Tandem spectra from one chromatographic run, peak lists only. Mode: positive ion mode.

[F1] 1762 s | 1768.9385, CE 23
Product m/z	height
156.4318	0.700
160.2641	0.731
170.9513	0.763
257.1600	0.856
442.0218	1.000
460.7951	0.775
549.4496	0.739
702.9268	0.713
775.3727	0.807
1410.2255	0.819
1475.1813	0.868
1504.8571	0.815
1641.2432	0.849

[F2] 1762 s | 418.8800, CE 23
Product m/z	height
51.7942	0.840
410.5823	1.000

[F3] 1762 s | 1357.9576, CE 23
Product m/z	height
142.8437	0.912
182.0473	0.870
187.9868	0.811
192.8621	1.000
485.8991	0.910

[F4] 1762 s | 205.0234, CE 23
Product m/z	height
88.9780	0.137
97.1202	0.086
171.8183	0.078
205.0230	1.000

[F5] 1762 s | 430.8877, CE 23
Product m/z	height
53.9572	0.362
69.0551	0.361
246.2512	0.375
256.8443	0.503
284.0910	0.345
361.0261	1.000
361.0990	0.373
389.7364	0.481
406.6728	0.387
427.0562	0.390

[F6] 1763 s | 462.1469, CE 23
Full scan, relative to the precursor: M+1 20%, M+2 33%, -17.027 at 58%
Product m/z	height
80.0161	0.899
264.7202	0.971
279.9014	1.000
342.8766	0.963

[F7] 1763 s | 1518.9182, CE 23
Product m/z	height
182.7713	1.000
191.8677	0.823
216.2943	0.845
295.0461	0.920
615.9289	0.923
673.6555	0.971
766.0219	0.945
1182.9349	0.923

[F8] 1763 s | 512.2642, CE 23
Product m/z	height
72.0307	0.780
211.8686	0.783
256.8678	1.000
306.7318	0.774
325.2662	0.670
390.9283	0.843
449.9496	0.803
498.3240	0.665

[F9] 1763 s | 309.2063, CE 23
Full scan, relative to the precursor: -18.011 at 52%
Product m/z	height
53.7770	0.917
55.4335	0.829
58.3272	0.768
61.9950	1.000
65.2970	0.768
70.4682	0.775
73.0362	0.785
73.5674	0.827
73.6906	0.750
76.2682	0.947
76.8409	0.814
87.3483	0.907
117.3798	0.850

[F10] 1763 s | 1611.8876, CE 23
Product m/z	height
245.9509	0.849
414.6107	1.000
943.6920	0.872

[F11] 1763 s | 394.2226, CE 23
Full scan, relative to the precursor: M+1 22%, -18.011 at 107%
Product m/z	height
50.1251	0.832
65.6941	1.000
65.9800	0.876
66.8580	0.842
192.9961	0.736
309.6519	0.796

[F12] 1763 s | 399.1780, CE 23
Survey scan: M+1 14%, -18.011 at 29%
Product m/z	height
58.3148	0.022
62.6093	0.021
79.2912	0.025
82.2492	0.024
90.1450	0.022
97.2688	0.024
135.9882	0.025
309.0688	0.025
399.1777	1.000

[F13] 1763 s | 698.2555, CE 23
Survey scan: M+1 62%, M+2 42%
Product m/z	height
80.9479	0.527
88.9781	0.385
96.9414	0.327
135.0069	0.307
158.1061	0.287
225.0426	0.445
295.1036	1.000
299.0616	0.468
369.1228	0.745
393.8421	0.286
484.9476	0.338
497.3178	0.303

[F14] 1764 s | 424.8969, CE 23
Product m/z	height
70.0876	0.837
122.9336	0.802
172.9030	1.000
185.9957	0.765
244.2778	0.885
276.0005	0.758
329.2068	0.716

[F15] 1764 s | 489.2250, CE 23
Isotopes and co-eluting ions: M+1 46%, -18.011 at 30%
Product m/z	height
56.0204	0.088
119.8971	0.065
297.9088	0.065
312.7592	0.087
344.6707	0.068
439.4808	0.069
466.4974	0.066
489.2246	1.000

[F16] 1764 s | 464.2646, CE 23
Product m/z	height
198.9320	0.881
208.7541	0.818
213.0862	0.721
281.0730	1.000
292.3218	0.837
294.2324	0.819
322.8564	0.742
325.8867	0.820
365.7339	0.850
446.9523	0.802

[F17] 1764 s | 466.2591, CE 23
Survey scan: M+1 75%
Product m/z	height
74.9528	0.559
141.0635	0.549
162.0168	0.608
202.0656	1.000
354.2051	0.588

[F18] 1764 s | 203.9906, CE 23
Product m/z	height
54.7857	0.106
59.5905	0.114
71.8688	0.115
74.3502	0.119
89.1597	0.119
97.2882	0.117
98.4023	0.107
116.3663	0.117
119.6806	0.113
131.5528	0.125
138.1818	0.112
203.9906	1.000

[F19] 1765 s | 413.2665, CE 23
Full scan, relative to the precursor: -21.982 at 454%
Product m/z	height
92.8832	0.126
152.0567	0.135
252.8733	0.138
262.2906	0.135
389.1552	0.127
413.2655	1.000

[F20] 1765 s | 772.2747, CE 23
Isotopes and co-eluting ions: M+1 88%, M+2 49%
Product m/z	height
105.9427	0.962
148.0793	0.879
154.9138	0.877
288.1237	0.919
443.8344	0.893
589.5156	1.000

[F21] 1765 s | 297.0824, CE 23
Product m/z	height
92.1025	1.000
145.9603	0.940
235.2315	0.897

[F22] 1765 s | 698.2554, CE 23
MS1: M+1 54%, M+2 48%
Product m/z	height
77.8790	0.735
80.9476	1.000
147.8436	0.750
177.0854	0.733
302.0167	0.779
443.0944	0.910

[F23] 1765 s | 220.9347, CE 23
Product m/z	height
77.0046	0.167
90.9766	1.000
96.9143	0.139
131.0364	0.123
203.0856	0.806

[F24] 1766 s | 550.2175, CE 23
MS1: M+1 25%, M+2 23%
Product m/z	height
88.0449	0.916
93.9901	0.876
142.0484	0.865
177.0919	0.953
216.0753	0.909
344.2984	0.858
440.2722	1.000
445.7802	0.891
496.7171	0.984

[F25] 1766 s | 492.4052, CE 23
Product m/z	height
57.9758	0.703
71.0677	0.692
193.0956	0.780
250.0348	0.753
267.1640	1.000
268.0967	0.847
310.3174	0.820

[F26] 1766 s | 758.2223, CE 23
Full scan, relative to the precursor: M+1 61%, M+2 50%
Product m/z	height
149.0453	0.133
167.0557	0.157
221.0847	0.135
225.0432	0.097
239.0955	0.176
253.9203	0.050
281.0513	0.279
295.1032	0.075
299.0616	1.000
341.0185	0.109
355.0705	0.483
359.0287	0.498
415.0369	0.502
429.0883	0.647
475.5132	0.053
503.1066	0.575
604.7222	0.045
698.6591	0.048
758.2214	0.059

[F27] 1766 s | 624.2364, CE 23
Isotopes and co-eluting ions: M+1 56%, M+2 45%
Product m/z	height
82.1029	0.469
109.0567	0.479
139.8782	0.474
157.9940	0.445
181.9496	0.511
267.8301	0.569
295.1030	1.000
369.1227	0.804
386.7701	0.539
446.4159	0.481
546.2050	0.513
548.8616	0.482

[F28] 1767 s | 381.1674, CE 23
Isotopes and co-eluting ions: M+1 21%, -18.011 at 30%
Product m/z	height
117.6218	0.059
118.7360	0.047
119.6933	0.049
156.2885	0.048
381.1672	1.000

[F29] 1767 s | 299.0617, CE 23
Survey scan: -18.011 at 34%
Product m/z	height
84.0265	0.355
151.0105	0.337
248.8967	0.377
299.0618	1.000

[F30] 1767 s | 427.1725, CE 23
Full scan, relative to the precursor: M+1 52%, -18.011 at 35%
Product m/z	height
113.1106	0.148
224.7811	0.190
231.9408	0.169
382.8672	0.156
427.1718	1.000

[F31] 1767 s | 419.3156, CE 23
Product m/z	height
53.9691	1.000
187.0525	0.667
207.1979	0.788
377.9723	0.898

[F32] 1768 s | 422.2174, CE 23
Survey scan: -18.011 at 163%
Product m/z	height
56.2640	1.000
59.1418	0.910
62.9017	0.807
103.8683	0.895
113.4124	0.875

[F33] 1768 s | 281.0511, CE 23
Product m/z	height
60.5273	0.387
60.8232	0.384
76.1676	0.346
76.3771	0.404
86.2470	0.393
100.7719	0.377
112.7878	0.383
144.1105	0.362
191.7565	0.347
238.3068	0.355
252.7009	0.363
281.0507	1.000

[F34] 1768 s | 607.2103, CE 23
Product m/z	height
88.9783	1.000
106.9210	0.691
215.1570	0.687
295.1031	0.897
393.0226	0.683
551.2672	0.742
551.3232	0.660

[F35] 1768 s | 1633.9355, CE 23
Product m/z	height
200.5401	0.840
211.3214	0.906
221.1963	0.826
410.7886	0.773
503.8468	0.932
722.1790	0.947
990.0521	1.000
1029.0293	0.917
1081.9410	0.921
1165.0868	0.854

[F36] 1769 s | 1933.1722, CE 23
Product m/z	height
155.6898	0.785
169.4614	0.719
170.2567	0.717
175.9508	0.692
179.5325	0.787
188.5016	0.711
1009.3641	0.688
1712.6229	1.000

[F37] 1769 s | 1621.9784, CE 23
Product m/z	height
202.0657	0.438
216.7166	0.301
219.5050	0.294
225.9325	0.265
227.8505	0.272
227.8905	0.290
321.7859	0.265
458.2464	0.332
568.5330	0.308
748.4832	0.308
1570.3586	0.353
1621.9680	1.000

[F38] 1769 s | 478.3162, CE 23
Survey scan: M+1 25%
Product m/z	height
51.2336	0.835
56.3531	0.884
66.2711	1.000
100.3006	0.875
142.0951	0.783
146.6767	0.812
150.4283	0.754
169.0008	0.777
307.6555	0.813
440.2085	0.945

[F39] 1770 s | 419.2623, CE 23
Product m/z	height
57.1616	0.863
71.8370	0.823
82.5135	0.809
84.0823	0.813
86.5088	0.929
87.4049	0.957
109.8023	0.919
121.3560	0.801
129.5126	0.872
154.6633	1.000
161.5200	0.878
177.2752	0.846
328.4341	0.844

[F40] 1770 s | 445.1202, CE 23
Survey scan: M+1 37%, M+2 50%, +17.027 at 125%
Product m/z	height
63.0086	0.366
110.9305	0.366
159.0279	0.348
172.1546	0.357
202.0889	0.672
359.0288	1.000
395.7156	0.417

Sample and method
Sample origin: Homo sapiens
Mass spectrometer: Thermo Orbitrap Exploris 240
This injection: treatment: HCMV infection (TB40/E-GFP); time: 48 hours post infection; strain: HFF-hTERT fibroblasts; material: cultured fibroblast cells; chromatography: Reversed phase; Phenomenex Kinetex C18 (100 x 2.1mm,2.6um); sample source: Primary human fibroblast cells (HFF)
Title: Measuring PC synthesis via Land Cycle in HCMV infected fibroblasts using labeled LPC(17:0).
